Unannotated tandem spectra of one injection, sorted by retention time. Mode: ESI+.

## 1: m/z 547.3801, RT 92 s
86.097 (34), 104.108 (149), 105.110 (39), 125.001 (37), 184.073 (999), 185.076 (272), 529.348 (486), 545.620 (43)

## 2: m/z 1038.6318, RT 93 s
104.109 (29), 459.253 (70), 483.242 (21), 496.330 (35), 496.351 (31), 509.253 (22), 518.319 (699), 519.326 (132), 534.294 (22), 542.316 (85), 543.323 (89), 568.337 (179), 991.675 (107), 1013.653 (999), 1014.650 (203)

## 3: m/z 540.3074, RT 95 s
86.098 (9), 104.109 (54), 162.946 (15), 184.074 (25), 240.096 (12), 313.273 (19), 343.195 (12), 345.214 (18), 363.295 (11), 431.193 (17), 437.207 (211), 478.328 (57), 481.198 (44), 481.230 (12), 482.335 (8), 496.339 (110), 510.785 (35), 522.334 (26), 528.345 (37), 534.279 (12), 534.303 (10), 540.315 (999)

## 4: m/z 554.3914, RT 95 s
104.108 (31), 184.074 (145), 478.329 (91), 496.339 (999), 554.392 (139)

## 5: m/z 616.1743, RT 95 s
104.108 (6), 304.018 (7), 453.177 (12), 459.245 (29), 475.207 (7), 475.225 (13), 496.330 (8), 498.163 (7), 500.242 (7), 513.181 (43), 518.319 (93), 534.295 (149), 556.272 (12), 557.159 (92), 616.175 (999)

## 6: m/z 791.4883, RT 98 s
89.061 (32), 104.107 (46), 133.086 (88), 177.110 (47), 221.140 (32), 459.248 (229), 460.252 (61), 496.345 (54), 509.264 (103), 518.320 (999), 519.324 (384), 568.338 (435), 569.340 (232), 591.357 (199), 592.360 (362), 774.566 (51), 791.498 (571)

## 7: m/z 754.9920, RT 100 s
104.107 (27), 184.073 (57), 459.247 (191), 478.329 (55), 496.337 (763), 497.340 (51), 518.320 (999), 519.320 (79), 754.991 (202)

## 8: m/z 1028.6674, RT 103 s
104.107 (6), 459.247 (9), 478.327 (9), 496.340 (183), 497.345 (7), 518.321 (56), 519.324 (21), 522.356 (47), 523.358 (8), 533.341 (9), 534.296 (8), 544.334 (30), 991.672 (69), 992.674 (15), 1013.649 (76), 1014.657 (22), 1014.698 (8), 1015.656 (16), 1016.679 (11), 1017.687 (254), 1018.691 (43), 1028.667 (999)

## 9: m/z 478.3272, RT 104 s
165.036 (22), 183.043 (35), 223.052 (33), 229.001 (62), 230.007 (20), 244.993 (14), 279.121 (21), 321.025 (28), 335.185 (19), 337.267 (43), 377.091 (44), 379.111 (15), 405.121 (62), 419.260 (57), 433.154 (84), 435.175 (20), 435.250 (16), 436.169 (166), 460.221 (16), 460.285 (34), 461.186 (419), 478.324 (999)

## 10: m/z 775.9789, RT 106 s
104.108 (40), 184.074 (33), 496.329 (50), 511.362 (22), 515.327 (26), 518.313 (54), 518.334 (27), 519.309 (36), 519.342 (14), 522.354 (63), 528.359 (13), 544.337 (110), 545.353 (65), 546.355 (24), 614.176 (28), 616.178 (41), 617.197 (51), 716.135 (15), 716.257 (44), 717.349 (15), 718.423 (15), 775.988 (999)

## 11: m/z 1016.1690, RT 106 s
104.105 (44), 459.249 (93), 460.269 (86), 496.330 (153), 497.341 (61), 518.321 (203), 519.324 (135), 520.327 (162), 522.346 (162), 523.373 (73), 544.334 (532), 545.329 (117), 560.329 (81), 789.013 (77), 991.649 (83), 991.688 (54), 992.671 (214), 1013.625 (58), 1013.685 (76), 1014.635 (55), 1014.652 (62), 1016.156 (999)

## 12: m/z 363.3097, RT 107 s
59.066 (55), 89.060 (147), 133.084 (187), 139.047 (60), 151.094 (70), 195.124 (999), 214.044 (104), 218.144 (50), 258.034 (123), 278.217 (71), 280.158 (47), 280.174 (114), 281.180 (628), 285.159 (57), 302.035 (104), 303.166 (114), 310.248 (65), 318.280 (61), 328.245 (165), 346.013 (438), 346.266 (79), 363.306 (776)

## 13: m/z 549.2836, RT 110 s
59.063 (114), 104.107 (8), 125.000 (6), 184.073 (196), 185.077 (45), 229.007 (11), 435.174 (20), 489.246 (5), 490.243 (17), 491.233 (10), 493.231 (7), 531.362 (28), 549.285 (999)

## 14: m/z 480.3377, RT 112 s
104.107 (37), 125.000 (27), 181.025 (29), 184.073 (36), 240.099 (31), 265.251 (30), 308.296 (67), 339.290 (999), 419.256 (63), 462.298 (338)

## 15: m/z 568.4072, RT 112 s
104.107 (23), 184.072 (221), 492.344 (45), 509.260 (25), 510.355 (999), 550.333 (20), 568.404 (150)

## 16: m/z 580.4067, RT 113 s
184.073 (112), 301.142 (25), 302.144 (27), 504.343 (62), 522.355 (999), 580.402 (189)

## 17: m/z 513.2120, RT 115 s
457.152 (999), 513.214 (417)

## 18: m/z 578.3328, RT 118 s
88.113 (206), 104.108 (7), 183.043 (5), 184.074 (17), 205.087 (8), 229.002 (15), 279.160 (12), 393.094 (10), 435.170 (80), 457.196 (14), 457.217 (8), 459.227 (6), 491.238 (19), 518.244 (7), 518.268 (8), 518.321 (9), 519.305 (23), 520.340 (116), 561.274 (17), 578.337 (999)

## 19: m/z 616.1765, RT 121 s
133.085 (7), 415.255 (9), 416.256 (21), 417.258 (28), 433.291 (7), 498.147 (9), 534.348 (9), 554.319 (5), 557.161 (101), 599.467 (8), 614.219 (6), 616.177 (999)

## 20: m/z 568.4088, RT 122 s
104.108 (23), 184.073 (112), 492.343 (74), 510.354 (999), 568.406 (147)

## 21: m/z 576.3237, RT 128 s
88.113 (189), 119.086 (99), 133.063 (22), 235.147 (7), 263.127 (41), 307.116 (13), 397.201 (43), 411.178 (21), 531.273 (284), 574.484 (9), 576.325 (999)

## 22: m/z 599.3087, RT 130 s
69.046 (68), 111.093 (25), 119.087 (103), 133.063 (29), 163.111 (13), 184.075 (13), 219.173 (81), 263.127 (39), 307.111 (10), 307.129 (17), 397.199 (57), 411.181 (33), 470.225 (39), 512.362 (13), 526.269 (11), 531.274 (511), 539.325 (24), 582.241 (13), 597.399 (17), 599.305 (999)

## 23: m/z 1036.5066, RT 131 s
119.085 (32), 397.201 (60), 411.181 (31), 531.274 (999), 547.271 (26), 548.299 (519), 1036.510 (433)

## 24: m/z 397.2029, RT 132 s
83.047 (17), 91.055 (18), 117.067 (24), 119.086 (486), 133.063 (19), 140.006 (21), 157.098 (22), 171.109 (21), 175.016 (17), 196.127 (31), 197.121 (42), 263.124 (69), 270.230 (23), 295.195 (122), 296.196 (340), 338.256 (17), 355.204 (31), 356.215 (112), 380.282 (43), 380.319 (20), 380.339 (48), 397.199 (999)

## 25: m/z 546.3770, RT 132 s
86.098 (26), 146.981 (251), 341.305 (382), 363.288 (21), 487.278 (999), 544.615 (30)

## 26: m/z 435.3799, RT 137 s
59.062 (235), 80.947 (19), 117.012 (10), 147.025 (45), 157.095 (35), 159.012 (6), 165.030 (102), 183.042 (101), 229.005 (187), 296.198 (32), 346.007 (43), 346.026 (60), 352.202 (17), 375.232 (36), 377.181 (27), 377.201 (36), 379.107 (98), 394.137 (36), 417.153 (9), 435.378 (999)

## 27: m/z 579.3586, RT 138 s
301.140 (999), 301.212 (241), 521.344 (22), 579.359 (200)

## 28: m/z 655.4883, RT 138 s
125.107 (47), 184.070 (75), 301.142 (241), 301.211 (629), 377.266 (503), 399.252 (110), 449.161 (91), 506.375 (79), 524.371 (815), 525.355 (21), 535.446 (35), 595.434 (30), 595.508 (22), 613.491 (38), 614.191 (156), 637.308 (62), 637.367 (54), 638.277 (23), 638.304 (70), 655.487 (999)

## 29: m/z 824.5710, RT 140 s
465.238 (143), 487.279 (120), 546.353 (631), 568.335 (75), 824.576 (999)

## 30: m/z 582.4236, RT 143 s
104.108 (24), 184.073 (110), 506.360 (95), 524.370 (999), 582.425 (140)

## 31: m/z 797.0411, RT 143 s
184.073 (29), 487.279 (122), 506.361 (29), 524.371 (679), 525.372 (54), 546.353 (999), 547.357 (68), 797.036 (143)

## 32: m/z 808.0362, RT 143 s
487.278 (169), 546.352 (999), 547.352 (112), 808.031 (282)

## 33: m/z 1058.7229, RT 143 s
524.369 (224), 525.376 (20), 546.352 (108), 1047.736 (875), 1048.733 (165), 1058.720 (999)

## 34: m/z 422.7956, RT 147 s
104.105 (36), 112.992 (71), 149.032 (50), 162.945 (63), 184.073 (224), 192.959 (76), 208.004 (35), 224.107 (42), 236.984 (40), 240.096 (135), 282.164 (245), 296.060 (82), 313.249 (62), 321.206 (319), 322.215 (262), 323.226 (321), 323.262 (29), 381.230 (49), 382.240 (33), 382.281 (31), 405.309 (146), 422.790 (999)

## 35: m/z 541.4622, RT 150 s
89.060 (154), 90.064 (29), 133.086 (303), 134.089 (95), 177.112 (142), 178.115 (58), 221.138 (38), 239.147 (33), 283.174 (41), 284.179 (25), 327.202 (972), 328.204 (999), 524.425 (398), 539.730 (32)

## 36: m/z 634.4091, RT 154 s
184.073 (141), 335.264 (6), 499.154 (11), 531.281 (10), 572.191 (10), 576.357 (8), 576.426 (7), 616.167 (7), 617.183 (107), 617.222 (8), 617.333 (16), 617.402 (6), 617.440 (8), 632.385 (7), 634.407 (999)

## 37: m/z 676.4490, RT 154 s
184.073 (186), 557.159 (22), 616.176 (941), 676.453 (999)

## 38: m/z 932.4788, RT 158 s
279.160 (22), 581.244 (89), 637.305 (999), 654.331 (566), 932.482 (188)

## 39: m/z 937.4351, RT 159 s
301.141 (410), 637.305 (21), 659.287 (999), 937.439 (985)

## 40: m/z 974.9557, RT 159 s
581.241 (104), 637.305 (999), 638.306 (177), 639.310 (51), 640.318 (24), 654.330 (265), 655.343 (24), 656.342 (22), 659.286 (681), 660.289 (97), 966.445 (51), 974.959 (859)

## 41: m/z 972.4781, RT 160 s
581.243 (144), 582.242 (29), 637.305 (999), 638.310 (223), 654.333 (470), 655.336 (67), 972.481 (324)

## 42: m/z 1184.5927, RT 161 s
119.086 (21), 397.201 (52), 411.181 (29), 531.275 (999), 548.301 (148), 637.306 (70), 654.333 (29), 1184.601 (503)

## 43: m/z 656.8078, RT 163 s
337.021 (23), 393.083 (24), 525.178 (63), 526.182 (35), 527.185 (83), 528.187 (21), 581.238 (324), 582.245 (93), 583.246 (357), 584.252 (97), 616.178 (45), 637.303 (999), 638.308 (82), 639.309 (960), 640.310 (437), 648.297 (43), 654.330 (159), 656.806 (369)

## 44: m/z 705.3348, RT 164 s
69.046 (106), 184.076 (34), 427.271 (10), 645.303 (12), 645.329 (18), 645.354 (7), 659.290 (6), 663.349 (6), 664.262 (9), 664.307 (6), 664.334 (7), 670.477 (7), 687.402 (6), 703.051 (6), 705.340 (999)

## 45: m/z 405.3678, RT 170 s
59.062 (481), 103.090 (18), 301.021 (31), 301.139 (31), 345.208 (150), 405.373 (999)

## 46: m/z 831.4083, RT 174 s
301.140 (53), 553.251 (999), 831.408 (249)

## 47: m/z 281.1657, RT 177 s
121.029 (38), 122.033 (33), 123.033 (25), 149.023 (589), 150.027 (797), 151.027 (999), 205.083 (31), 206.089 (90), 207.094 (164), 281.165 (217)

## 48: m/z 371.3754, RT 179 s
59.062 (999), 71.086 (26), 88.113 (243), 102.130 (31), 111.047 (130), 129.054 (222), 129.067 (52), 166.952 (218), 241.183 (48), 267.008 (75), 268.979 (847), 268.999 (113), 310.312 (54), 313.320 (299), 354.167 (58), 354.336 (304), 354.374 (116), 355.117 (174)

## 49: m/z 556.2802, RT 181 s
159.080 (130), 175.014 (36), 231.076 (30), 357.064 (40), 373.103 (60), 483.193 (74), 539.251 (999)

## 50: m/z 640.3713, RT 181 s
59.062 (6), 60.084 (8), 101.109 (25), 102.127 (142), 109.080 (9), 128.954 (9), 221.143 (16), 362.334 (10), 539.255 (84), 543.061 (32), 543.087 (19), 553.382 (13), 577.475 (13), 578.216 (20), 578.788 (13), 584.261 (13), 596.228 (13), 638.356 (7), 640.370 (999)

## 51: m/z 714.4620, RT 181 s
184.074 (117), 219.176 (25), 220.177 (33), 266.971 (9), 266.987 (9), 369.346 (33), 459.277 (31), 528.823 (10), 531.391 (14), 548.294 (11), 590.761 (11), 610.147 (26), 612.164 (11), 612.199 (16), 654.100 (14), 654.127 (157), 655.309 (19), 655.367 (25), 655.382 (12), 673.288 (21), 697.371 (15), 714.465 (999)

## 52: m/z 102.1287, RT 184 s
60.047 (999), 60.082 (217), 102.127 (704)

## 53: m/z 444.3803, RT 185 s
59.062 (304), 71.085 (34), 88.113 (16), 185.117 (105), 297.235 (40), 386.307 (34), 386.326 (11), 409.244 (46), 427.237 (36), 427.377 (187), 427.397 (36), 444.382 (999)

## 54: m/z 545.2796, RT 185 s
183.040 (128), 229.003 (239), 379.103 (89), 435.169 (999), 545.278 (537)

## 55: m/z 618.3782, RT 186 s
88.075 (10), 88.112 (355), 119.082 (13), 213.107 (8), 339.174 (8), 397.211 (17), 435.167 (9), 500.148 (12), 531.266 (48), 531.296 (21), 559.160 (71), 559.189 (32), 573.337 (20), 618.378 (999)

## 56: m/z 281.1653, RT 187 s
121.029 (40), 122.032 (36), 123.035 (32), 149.023 (592), 150.026 (846), 151.028 (999), 205.086 (51), 206.091 (79), 207.092 (221), 281.164 (252)

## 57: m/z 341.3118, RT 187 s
59.062 (478), 65.039 (23), 85.064 (70), 88.115 (34), 123.080 (24), 152.060 (67), 165.078 (47), 166.078 (37), 184.090 (30), 215.023 (64), 228.100 (71), 229.044 (132), 247.052 (69), 265.072 (95), 267.198 (36), 296.304 (38), 299.245 (50), 301.139 (999), 301.169 (32), 323.227 (131)

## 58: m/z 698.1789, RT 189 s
521.142 (101), 579.132 (22), 594.170 (148), 638.153 (999), 638.311 (33), 656.164 (108), 698.180 (592)

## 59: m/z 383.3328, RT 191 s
301.141 (417), 323.224 (801), 324.230 (30), 341.240 (34), 383.328 (999)

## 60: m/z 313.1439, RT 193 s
59.069 (31), 91.054 (702), 121.028 (44), 149.022 (999), 187.026 (27), 205.084 (240), 205.099 (33), 212.122 (121), 239.065 (41), 271.160 (44), 295.215 (46), 295.293 (34), 296.172 (120), 313.144 (515)

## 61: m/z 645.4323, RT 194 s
301.076 (33), 301.141 (999), 367.283 (141), 645.432 (316)

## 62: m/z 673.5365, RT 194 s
329.242 (999), 367.280 (201), 389.261 (54), 673.532 (637)

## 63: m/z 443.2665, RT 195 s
309.211 (543), 323.227 (711), 324.231 (25), 341.232 (37), 383.245 (242), 443.263 (999)

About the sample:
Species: Mus musculus
Sample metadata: strain: C57BL/6; treatment: high-fat diet; material: plasma; time: 16 weeks of age
Study: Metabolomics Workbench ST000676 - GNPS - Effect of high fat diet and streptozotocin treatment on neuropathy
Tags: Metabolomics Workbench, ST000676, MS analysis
